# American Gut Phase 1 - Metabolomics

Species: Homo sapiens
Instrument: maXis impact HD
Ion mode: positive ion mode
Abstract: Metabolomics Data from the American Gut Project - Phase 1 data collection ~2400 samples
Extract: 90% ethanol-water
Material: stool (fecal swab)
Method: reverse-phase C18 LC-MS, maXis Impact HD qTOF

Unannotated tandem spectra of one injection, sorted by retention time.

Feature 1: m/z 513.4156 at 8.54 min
**Abundant (over 30%)** 513.4128, 511.3620
**Less abundant (5 to 30%)** 117.0906, 510.5491, 214.1540, 511.2920
**Low abundance (up to 5%)** 209.2009, 146.1108, 151.9987, 510.3852, 496.4124, 511.5540, 344.8196, 195.1452

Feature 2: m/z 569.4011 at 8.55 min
**Abundant (over 30%)** 569.4057
**Less abundant (5 to 30%)** 214.1563, 566.4106, 566.5780, 117.0896, 227.1993, 81.0321, 185.1335, 347.2733, 176.1359, 440.6642
**Low abundance (up to 5%)** 115.1100, 549.1844, 269.7259

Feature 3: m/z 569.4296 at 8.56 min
**Abundant (over 30%)** 115.1111, 173.1569, 117.0889, 185.1336
**Less abundant (5 to 30%)** 227.2059, 275.1071, 157.1216, 243.1786, 81.0293, 231.2022, 195.1491, 282.2745, 516.5273, 213.1339

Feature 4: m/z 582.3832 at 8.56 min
**Abundant (over 30%)** 311.3032, 580.4814, 173.1508, 89.0613, 579.4436, 324.3368, 579.3853
**Less abundant (5 to 30%)** 251.1920, 266.2824, 310.3134, 501.3652, 297.1386, 347.2945, 97.0646

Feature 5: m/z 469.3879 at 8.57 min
**Abundant (over 30%)** 469.3860
**Less abundant (5 to 30%)** 466.5311, 467.5362, 467.3344, 466.2952, 467.2971, 341.2862
**Low abundance (up to 5%)** 126.0237, 228.0356, 149.1273, 451.4084, 466.4469, 137.0054, 199.1487

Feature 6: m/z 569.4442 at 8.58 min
**Abundant (over 30%)** 175.1322, 173.1531, 81.0301, 284.3048, 185.1348, 115.1143, 214.1510, 543.3914, 117.0896, 218.1573, 566.4122, 567.5673, 186.1254, 311.3082

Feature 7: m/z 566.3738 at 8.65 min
**Abundant (over 30%)** 227.2013, 566.3748, 310.3073
**Less abundant (5 to 30%)** 311.3030, 199.1326, 564.3873, 563.5591, 563.3790, 199.1678, 282.2777, 131.0698, 117.0532, 175.1349, 228.2001

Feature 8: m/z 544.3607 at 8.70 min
**Abundant (over 30%)** 544.3591, 227.1950
**Less abundant (5 to 30%)** 541.3646, 337.2454, 146.1145, 234.1758, 184.0448, 311.2937, 541.4987, 541.4288, 542.5283, 101.0582, 273.1855, 291.2100

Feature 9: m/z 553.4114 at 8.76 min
**Abundant (over 30%)** 553.4050
**Less abundant (5 to 30%)** 157.1231, 87.0464, 551.3846, 551.6320, 551.5070, 550.6398, 339.3159, 296.2566, 282.2815, 370.9810, 236.1478, 312.2978, 117.0937

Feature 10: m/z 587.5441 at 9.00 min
**Abundant (over 30%)** 117.0914, 233.1795, 531.2451, 585.4601, 87.0455, 108.0857
**Less abundant (5 to 30%)** 146.1217, 422.2574, 279.2717, 475.1840, 502.3210, 585.4039, 115.0794, 165.0718

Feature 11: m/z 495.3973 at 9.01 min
**Abundant (over 30%)** 98.9834, 267.1689, 435.3577
**Less abundant (5 to 30%)** 116.9971, 85.1039, 87.0449, 435.2854, 479.4740, 436.3724, 457.3410, 255.2372, 297.1558, 478.4517, 370.2525

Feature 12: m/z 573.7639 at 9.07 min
**Abundant (over 30%)** 117.0904, 233.1720, 175.1352
**Less abundant (5 to 30%)** 571.4044, 81.0318, 115.0761, 407.8234, 429.2766, 273.1486, 186.1244, 447.2976, 234.1806, 82.0406, 215.1494

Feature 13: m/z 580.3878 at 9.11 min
**Abundant (over 30%)** 580.3865
**Less abundant (5 to 30%)** 87.0421, 186.1223, 215.1503, 117.0884, 255.2316, 81.0322, 324.2929, 577.3977, 302.2158, 282.2819, 99.0809, 332.2084, 233.1728

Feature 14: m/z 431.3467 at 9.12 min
**Abundant (over 30%)** 98.9832
**Less abundant (5 to 30%)** 431.3505, 429.3715, 429.2801, 414.2962, 160.0715, 165.0870, 429.2335, 207.1020, 267.1718, 205.1612, 415.2078, 359.0263, 388.7559

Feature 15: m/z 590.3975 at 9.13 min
**Abundant (over 30%)** 587.5501, 590.3960, 588.5503
**Less abundant (5 to 30%)** 117.0917, 587.4901, 310.3113, 175.1313, 587.4041, 99.0790, 282.2778, 233.1779, 186.1161, 190.9007, 588.7684

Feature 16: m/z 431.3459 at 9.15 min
**Abundant (over 30%)** 98.9839
**Less abundant (5 to 30%)** 431.3465, 429.2795, 116.9945, 267.1726, 167.0713, 429.3258, 83.0897, 429.3738
**Low abundance (up to 5%)** 85.1018, 80.9756, 163.0548, 165.0983, 284.7853

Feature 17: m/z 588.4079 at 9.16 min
**Abundant (over 30%)** 302.2126, 117.0903, 585.4576, 101.0961, 483.3825, 213.1095, 244.1687, 175.0417, 216.1497, 477.9799, 177.1658, 83.0493, 291.2214, 331.9513

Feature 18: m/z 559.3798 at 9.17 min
**Abundant (over 30%)** 559.3857, 124.0863
**Less abundant (5 to 30%)** 556.3796, 282.2792, 108.0913, 190.8991, 206.1476, 191.9057, 557.2721, 557.3736, 515.3416, 556.5631, 236.1492, 267.1683

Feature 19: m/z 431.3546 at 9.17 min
**Abundant (over 30%)** 98.9836, 431.3555
**Less abundant (5 to 30%)** 116.9953, 167.0720, 207.0984, 429.3632, 429.2764, 165.0900
**Low abundance (up to 5%)** 193.0898, 151.0699, 217.1187, 169.1939, 209.1224, 414.3615

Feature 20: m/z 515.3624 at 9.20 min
**Abundant (over 30%)** 512.4987, 512.4185, 138.0529, 367.3674, 173.0979, 513.4984, 230.2396, 513.3408, 436.3604, 473.2847, 176.9655, 260.1783, 101.0620, 411.3175

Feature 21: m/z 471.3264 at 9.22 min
**Abundant (over 30%)** 471.3320
**Less abundant (5 to 30%)** 468.2689, 224.1095, 258.1720, 370.3303, 412.6876, 159.1219, 87.0454, 124.0402, 331.2131, 452.3591, 301.1048, 98.9826, 189.0199

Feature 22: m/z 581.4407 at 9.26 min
**Abundant (over 30%)** 581.4426
**Less abundant (5 to 30%)** 579.5400, 282.2736
**Low abundance (up to 5%)** 579.2560, 579.3632, 310.3069, 175.1321, 254.9971, 311.2038, 149.0432, 226.0797, 578.5023, 81.0312, 562.7660

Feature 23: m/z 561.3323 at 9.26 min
**Abundant (over 30%)** 310.3130, 282.2794, 559.3851
**Less abundant (5 to 30%)** 327.3354, 281.2940, 299.3083, 309.3261, 124.0872, 227.2060, 559.5150, 228.2016, 85.1004, 283.2768
**Low abundance (up to 5%)** 191.9095

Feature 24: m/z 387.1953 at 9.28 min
**Abundant (over 30%)** 341.1929, 339.3406, 385.2581, 283.1499, 338.3556, 385.3303, 265.1701, 109.0661, 284.1572, 299.0657, 342.2025, 117.0925, 371.2374

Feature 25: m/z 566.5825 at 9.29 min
**Abundant (over 30%)** 282.2796, 310.3107
**Less abundant (5 to 30%)** 283.2817, 299.3065, 327.3389, 281.2910, 311.3159, 309.3279
**Low abundance (up to 5%)** 300.3068, 328.3402, 563.3462, 563.3749, 329.3453, 117.0899

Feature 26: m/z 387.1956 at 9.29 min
**Abundant (over 30%)** 387.1950
**Less abundant (5 to 30%)** 341.1903, 385.2523, 343.1911, 205.2093, 283.1467
**Low abundance (up to 5%)** 255.1224

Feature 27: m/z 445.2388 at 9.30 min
**Abundant (over 30%)** 445.2428, 443.3316
**Less abundant (5 to 30%)** 399.2346, 226.1211, 429.0884, 131.0874, 249.1911, 155.0155, 191.0003, 299.1110, 413.1725, 107.9672, 363.2688, 372.2164

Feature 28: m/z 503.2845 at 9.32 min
**Abundant (over 30%)** 503.2812
**Less abundant (5 to 30%)** 458.2804, 501.3731, 457.2754, 233.1720, 318.8731, 83.0865, 102.0917, 335.1796, 473.1189, 245.1630, 443.3311, 391.3438, 399.2338

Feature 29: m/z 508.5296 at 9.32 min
**Abundant (over 30%)** 256.2605, 284.2956, 389.2776, 186.1267, 291.2107, 282.7362, 311.1920, 140.0707, 505.3342, 311.1656, 131.1212, 220.1189, 138.0575, 505.7833

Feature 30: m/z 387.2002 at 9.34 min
**Abundant (over 30%)** 387.1993, 385.2560
**Less abundant (5 to 30%)** 385.2990, 341.1964, 385.3440, 190.9037, 95.0841, 368.2950, 87.0442, 152.1458, 330.3332, 335.2528, 339.2466, 283.1562
